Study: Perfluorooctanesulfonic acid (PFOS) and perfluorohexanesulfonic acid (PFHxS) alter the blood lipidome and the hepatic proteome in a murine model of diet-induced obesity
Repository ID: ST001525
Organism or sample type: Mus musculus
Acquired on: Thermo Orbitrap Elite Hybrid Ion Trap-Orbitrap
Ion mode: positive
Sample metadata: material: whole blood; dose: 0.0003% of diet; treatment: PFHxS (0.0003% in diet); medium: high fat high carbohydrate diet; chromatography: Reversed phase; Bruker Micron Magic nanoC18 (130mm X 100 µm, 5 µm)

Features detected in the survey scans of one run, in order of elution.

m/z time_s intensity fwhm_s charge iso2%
593.330 1668 8.3e2 11 - -
471.096 1671 7.1e2 28 - -
430.888 1673 7.7e3 12 - -
432.885 1673 5.7e3 12 - -
428.891 1673 4.0e3 12 - -
434.882 1673 3.0e3 12 - -
350.987 1673 6.6e2 59 - -
389.251 1675 2.0e3 26 1 -
544.118 1679 6.5e2 32 - -
395.240 1681 2.1e3 155 - -
367.209 1681 1.5e3 58 - -
507.257 1681 7.8e2 58 - -
379.209 1682 1.8e3 30 - -
451.230 1687 6.9e2 52 - -
399.021 1688 6.5e2 36 - -
356.073 1691 1.9e3 126 - -
464.150 1691 7.4e2 10 - -
617.137 1691 7.1e2 51 - -
489.071 1693 8.8e2 34 1 -
473.040 1693 7.0e2 47 - -
415.052 1695 1.4e3 71 - -
417.225 1695 8.6e2 42 - -
409.162 1699 9.7e2 37 - -
387.199 1702 1.4e3 11 - -
430.888 1704 7.8e3 10 - -
428.891 1704 4.1e3 10 - -
559.131 1704 7.8e2 10 - -
479.262 1704 7.1e2 31 - -
461.251 1704 6.7e2 31 - -
432.885 1705 7.3e3 10 1 38
452.870 1705 2.7e3 11 - -
454.867 1705 2.2e3 10 - -
450.873 1705 1.4e3 11 - -
456.864 1705 1.0e3 10 - -
436.880 1705 7.7e2 11 - -
488.092 1709 1.1e3 28 - -
407.241 1709 7.3e2 48 - -
454.867 1720 2.8e3 8 - -
730.827 1725 9.4e2 135 - -
367.210 1729 7.2e2 36 - -
567.314 1735 3.1e3 59 1 -
523.114 1735 1.8e3 23 1 -
367.173 1735 9.9e2 19 - -
469.106 1735 7.1e2 10 - -
430.888 1736 9.7e3 22 - -
432.885 1736 7.9e3 23 1 45
428.891 1736 4.8e3 23 - -
452.870 1736 2.6e3 12 - -
431.225 1736 1.3e3 12 - -
409.114 1736 6.7e2 18 - -
407.204 1738 2.4e3 34 - -
450.873 1738 1.4e3 25 - -
383.205 1740 6.6e2 20 - -
479.262 1742 8.7e2 36 - -
463.230 1742 6.8e2 75 - -
483.076 1746 7.1e2 40 - -
685.845 1746 6.9e2 32 - -
436.879 1749 1.2e3 42 - -
456.865 1749 9.2e2 15 - -
535.326 1749 7.0e2 21 - -
464.150 1750 7.7e2 21 - -
494.281 1752 9.2e2 122 - -
431.892 1752 8.9e2 11 - -
433.220 1754 7.5e2 176 - -
459.172 1755 8.8e2 65 - -
493.277 1757 3.2e3 76 - -
597.152 1757 6.7e2 40 - -
594.157 1758 7.4e3 1030 - -
393.225 1758 5.5e3 39 1 -
698.255 1758 6.8e2 100 - -
356.073 1760 2.0e3 61 - -
475.251 1760 9.4e2 16 - -
608.210 1760 6.6e2 52 - -
557.095 1760 6.5e2 67 - -
584.276 1763 2.4e3 17 1 -
449.121 1763 8.0e2 89 - -
595.154 1765 5.2e3 1015 - -
606.257 1765 1.3e3 16 - -
418.280 1765 8.9e2 18 - -
565.298 1765 8.4e2 117 - -
833.241 1765 7.4e2 15 - -
1043.533 1771 6.9e2 24 - -
597.132 1772 7.1e2 8 - -
564.140 1775 3.0e3 12 1 -
378.124 1776 6.7e2 15 - -
425.251 1779 7.3e2 21 - -
437.251 1779 7.0e2 23 - -
667.176 1781 8.3e3 113 1 36
758.222 1781 4.1e3 12 1 46
651.145 1781 4.1e3 46 1 31
741.195 1781 3.2e3 10 1 -
689.158 1781 2.0e3 10 - -
607.210 1781 1.2e3 51 - -
815.215 1781 9.5e2 13 - -
816.215 1781 9.1e2 46 1 -
725.164 1781 9.0e2 14 - -
832.240 1781 8.5e2 10 - -
519.278 1783 1.0e3 10 - -
514.322 1783 8.2e2 9 - -
430.888 1786 1.2e4 10 1 80
